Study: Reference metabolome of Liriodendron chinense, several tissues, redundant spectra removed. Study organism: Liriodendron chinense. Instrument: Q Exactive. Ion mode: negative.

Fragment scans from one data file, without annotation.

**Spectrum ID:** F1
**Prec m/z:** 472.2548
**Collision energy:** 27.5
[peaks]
* 340.213,100
* 83.049,66
* 157.086,55
* 59.012,48
* 139.075,39
* 199.097,28
* 181.123,23
* 115.075,15
* 224.129,14
* 242.139,13
* 158.118,11
* 341.216,11
* 472.257,10
* 81.033,10

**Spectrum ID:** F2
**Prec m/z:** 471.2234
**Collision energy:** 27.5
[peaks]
* 59.013,100
* 71.013,4
* 101.023,3
* 73.028,3

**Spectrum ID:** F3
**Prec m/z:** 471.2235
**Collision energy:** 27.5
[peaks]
* 59.013,100
* 179.107,8
* 71.012,8
* 101.023,6
* 61.987,4
* 73.028,4
* 89.023,3
* 113.023,3
* 191.055,3
* 355.140,3
* 133.013,3
* 223.097,3
* 115.002,2
* 119.034,2

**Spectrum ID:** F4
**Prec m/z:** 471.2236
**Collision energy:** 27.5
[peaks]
* 59.013,100
* 73.028,11
* 101.023,9
* 71.013,5
* 83.013,3
* 161.045,2
* 207.139,2

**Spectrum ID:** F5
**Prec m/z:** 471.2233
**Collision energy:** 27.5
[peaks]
* 59.013,100
* 73.028,11
* 101.023,9
* 71.013,6
* 83.013,3
* 161.045,2
* 113.023,2

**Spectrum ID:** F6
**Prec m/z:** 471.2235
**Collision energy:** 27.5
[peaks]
* 59.013,100
* 207.139,22
* 57.033,4
* 71.013,3

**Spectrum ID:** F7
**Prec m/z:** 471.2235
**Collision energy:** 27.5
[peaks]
* 59.012,100
* 101.023,2
* 189.128,2
* 71.013,2
* 73.028,2

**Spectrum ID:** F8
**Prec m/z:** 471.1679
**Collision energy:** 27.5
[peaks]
* 471.168,100
* 155.107,38
* 59.013,33
* 179.107,29
* 71.013,15
* 157.030,15
* 133.013,14
* 223.097,12
* 355.140,12
* 137.096,11
* 115.003,9
* 339.126,8
* 310.109,8
* 87.008,8

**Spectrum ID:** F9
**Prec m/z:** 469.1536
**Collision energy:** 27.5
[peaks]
* 102.985,100
* 59.012,41
* 58.995,14
* 120.995,8
* 163.006,7
* 74.990,3

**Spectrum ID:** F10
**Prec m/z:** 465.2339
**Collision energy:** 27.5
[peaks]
* 59.012,100
* 291.181,35
* 71.013,22
* 101.023,20
* 423.223,18
* 85.028,12
* 113.023,10
* 73.028,9
* 465.233,7
* 83.013,5
* 161.045,5
* 99.008,4
* 89.023,4
* 191.055,4

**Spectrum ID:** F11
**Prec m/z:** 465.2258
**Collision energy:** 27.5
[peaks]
* 152.995,100
* 78.958,54
* 465.226,16
* 96.968,7
* 171.006,4

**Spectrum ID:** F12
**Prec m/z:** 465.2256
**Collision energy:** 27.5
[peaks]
* 152.995,100
* 78.958,53
* 465.225,15
* 96.968,7
* 171.006,5
* 59.013,3
* 150.979,2
